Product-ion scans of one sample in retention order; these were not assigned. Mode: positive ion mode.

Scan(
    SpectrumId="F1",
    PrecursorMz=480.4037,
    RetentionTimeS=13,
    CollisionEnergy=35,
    moz=[318.9553,390.8467,407.0180,450.6786],
    intensity=[100,36,28,30]
)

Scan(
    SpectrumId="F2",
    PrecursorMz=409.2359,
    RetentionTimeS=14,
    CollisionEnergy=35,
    moz=[318.9024,319.8436],
    intensity=[100,13]
)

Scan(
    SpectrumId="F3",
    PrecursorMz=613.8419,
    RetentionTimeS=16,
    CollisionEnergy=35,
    moz=[514.3886,540.6782,577.0157],
    intensity=[39,39,100]
)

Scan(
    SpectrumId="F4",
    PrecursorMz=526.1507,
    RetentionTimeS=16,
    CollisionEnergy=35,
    moz=[451.7368,489.8715,491.3707,497.8076,510.9369],
    intensity=[100,32,9,18,17]
)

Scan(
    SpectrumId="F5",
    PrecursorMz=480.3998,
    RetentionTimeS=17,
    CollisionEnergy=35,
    moz=[318.9170,364.1051,389.8280,391.0761,407.4757,421.0191,434.7502,435.9612,436.9005,437.8672,443.4455,452.5113],
    intensity=[65,18,100,24,34,11,69,50,34,7,32,27]
)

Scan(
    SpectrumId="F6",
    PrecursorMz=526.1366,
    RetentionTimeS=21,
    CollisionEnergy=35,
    moz=[302.9779,349.8849,435.7436,451.7823,452.8321,465.0169,469.4953,479.9909,482.9860,483.7796,489.1551,490.0801,494.4532,495.9457,497.7890,502.8358,507.7949,510.5777,516.8923],
    intensity=[4,4,16,100,11,10,28,3,3,3,9,7,8,2,20,10,19,4,5]
)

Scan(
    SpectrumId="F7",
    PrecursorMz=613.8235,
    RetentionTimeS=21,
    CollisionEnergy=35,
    moz=[433.0707,523.7298,539.7134,541.5593,562.2889,577.5417,604.3680,609.3823],
    intensity=[35,100,61,18,43,31,16,46]
)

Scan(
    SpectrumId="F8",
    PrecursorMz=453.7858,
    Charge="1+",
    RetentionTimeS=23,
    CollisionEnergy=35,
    moz=[363.7975,379.8103,408.9167,438.8333],
    intensity=[100,4,25,8]
)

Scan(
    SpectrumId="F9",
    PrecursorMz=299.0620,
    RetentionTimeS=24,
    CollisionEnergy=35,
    moz=[180.2278,226.8569,241.9106,255.2937,256.9784,271.0814,276.2902,280.8826,284.3396,289.9486],
    intensity=[10,14,24,30,15,18,19,100,28,44]
)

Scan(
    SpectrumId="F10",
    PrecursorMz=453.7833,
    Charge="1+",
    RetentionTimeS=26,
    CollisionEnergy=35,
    moz=[363.8127,379.8937,381.6868,408.8279,438.7979],
    intensity=[100,5,2,22,7]
)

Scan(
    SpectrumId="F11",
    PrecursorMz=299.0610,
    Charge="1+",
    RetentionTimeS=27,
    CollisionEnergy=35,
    moz=[226.8712,255.1355,256.8998,261.7777,269.0447,270.8786,281.0860,282.9848,285.0972,289.7068,291.2131,295.3287],
    intensity=[5,5,5,17,6,9,82,12,6,100,9,4]
)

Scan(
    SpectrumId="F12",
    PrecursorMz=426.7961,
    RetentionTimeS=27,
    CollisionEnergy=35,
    moz=[364.8933,408.9116,413.9411],
    intensity=[30,100,30]
)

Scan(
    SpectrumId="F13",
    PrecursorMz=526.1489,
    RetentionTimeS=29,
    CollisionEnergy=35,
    moz=[320.7145,435.8272,436.8046,437.7719,451.7780,463.7673,466.2910,469.5555,479.0635,496.7652,497.6899,498.9812,503.8879,504.7861,507.7144,511.9535,517.7358,522.8752],
    intensity=[5,23,4,4,100,5,4,4,5,3,15,7,4,8,39,14,5,10]
)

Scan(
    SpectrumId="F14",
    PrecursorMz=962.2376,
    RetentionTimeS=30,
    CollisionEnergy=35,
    moz=[682.8535,770.4092],
    intensity=[82,100]
)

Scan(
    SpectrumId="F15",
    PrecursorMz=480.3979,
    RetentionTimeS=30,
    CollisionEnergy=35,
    moz=[318.9046,389.7865,390.8326,407.8164,408.7714,418.0821,418.8036,419.6642,420.9823,434.8527,435.7795,436.7504,442.7356,443.4650,451.2646,452.2746,452.9093,458.8170,459.9386,461.8487,470.7824,474.9394],
    intensity=[56,100,35,5,22,4,4,3,4,64,34,14,4,6,3,14,13,8,3,4,5,7]
)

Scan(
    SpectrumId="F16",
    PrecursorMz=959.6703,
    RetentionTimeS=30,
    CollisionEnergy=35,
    moz=[768.9208,883.9615,892.9677,906.0066,922.7910,934.9667],
    intensity=[26,34,26,30,100,27]
)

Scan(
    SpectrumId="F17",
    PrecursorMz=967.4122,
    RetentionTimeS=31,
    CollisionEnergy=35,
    moz=[849.7164,867.5601,952.7192],
    intensity=[71,64,100]
)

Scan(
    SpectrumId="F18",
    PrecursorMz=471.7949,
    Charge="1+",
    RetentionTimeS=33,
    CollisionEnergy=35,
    moz=[371.0388,419.8024,445.0099,453.9958,456.8056],
    intensity=[30,30,100,82,30]
)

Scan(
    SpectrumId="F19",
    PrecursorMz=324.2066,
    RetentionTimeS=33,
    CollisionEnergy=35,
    moz=[212.0779,268.2679,291.8367],
    intensity=[6,100,2]
)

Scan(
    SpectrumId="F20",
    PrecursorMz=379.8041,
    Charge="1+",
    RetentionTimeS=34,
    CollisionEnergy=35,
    moz=[235.9999,292.0120,326.1364,352.7716,362.6830,363.3288,373.2738],
    intensity=[46,34,33,30,45,61,100]
)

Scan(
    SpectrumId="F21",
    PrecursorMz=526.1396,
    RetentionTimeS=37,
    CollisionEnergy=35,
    moz=[377.9764,408.9920,444.9069,451.8247,452.9296,454.1718,465.8389,481.8347,482.6683,497.8564,499.1475,500.3622,501.7564,507.8997,508.7308,510.9367,516.8060],
    intensity=[5,5,11,100,22,18,7,5,16,21,6,6,9,13,15,7,8]
)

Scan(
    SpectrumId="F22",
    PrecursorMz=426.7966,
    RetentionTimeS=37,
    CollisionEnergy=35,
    moz=[200.0734,255.2093,309.8486,326.1430,336.8110,364.9159,369.4503,379.9697,382.2180,389.7935,391.1967,397.9319,398.9055,408.8631,409.4933,410.2034,412.1583,412.8668,417.6782,418.3148],
    intensity=[8,12,11,9,34,23,12,21,32,14,21,27,18,100,10,12,82,13,80,20]
)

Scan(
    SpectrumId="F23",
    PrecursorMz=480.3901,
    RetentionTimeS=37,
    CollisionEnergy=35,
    moz=[318.9153,364.0413,389.8695,390.8165,406.1362,406.8098,407.6569,408.7365,421.9146,424.6581,431.1647,433.9411,434.9088,435.8313,436.8575,443.2587,451.8738,452.8797,454.0700,457.1682,461.7927,462.6617],
    intensity=[97,5,100,42,4,13,10,10,5,4,4,4,59,66,14,8,7,20,9,6,12,7]
)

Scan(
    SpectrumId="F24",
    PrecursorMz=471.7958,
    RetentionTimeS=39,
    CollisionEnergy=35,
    moz=[217.9625,308.2446,353.7785,371.0433,381.7606,393.2819,400.1611,409.9715,425.1796,427.8602,428.7505,436.1982,443.7749,444.8871,453.0965,453.8825,455.1928,456.2293,457.1114,458.1640,462.2585,462.8748],
    intensity=[7,7,18,10,7,10,8,9,12,23,27,12,7,15,16,43,12,8,30,100,11,46]
)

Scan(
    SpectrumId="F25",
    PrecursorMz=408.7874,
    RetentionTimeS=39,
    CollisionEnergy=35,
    moz=[318.2309,318.8422,350.9002,364.0829,390.6905],
    intensity=[8,100,3,7,2]
)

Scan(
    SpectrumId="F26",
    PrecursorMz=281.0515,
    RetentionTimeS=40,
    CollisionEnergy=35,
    moz=[249.0545,262.8373,265.0911,266.1406,267.0721],
    intensity=[5,7,100,3,2]
)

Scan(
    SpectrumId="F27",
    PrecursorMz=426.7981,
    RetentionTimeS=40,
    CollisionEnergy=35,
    moz=[324.1614,354.2075,385.8407,396.6801,413.3670,422.1945],
    intensity=[73,73,100,68,79,68]
)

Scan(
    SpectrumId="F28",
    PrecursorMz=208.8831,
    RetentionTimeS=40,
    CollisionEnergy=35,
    moz=[190.9392,193.0130],
    intensity=[100,26]
)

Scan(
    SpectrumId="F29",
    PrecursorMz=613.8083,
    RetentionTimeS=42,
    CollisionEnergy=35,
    moz=[576.3694],
    intensity=[100]
)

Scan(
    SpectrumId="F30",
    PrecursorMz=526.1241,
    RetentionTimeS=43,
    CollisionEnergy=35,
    moz=[507.8069],
    intensity=[100]
)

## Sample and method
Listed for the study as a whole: Petroselinum crispum, blank sample
Instrument: LTQ-FT (Thermo Fisher Scientific)
Sample: cultivar: Paramount; tissue: root; organism: Petroselinum crispum
Title: LC-MS analysis of parsley
Accession: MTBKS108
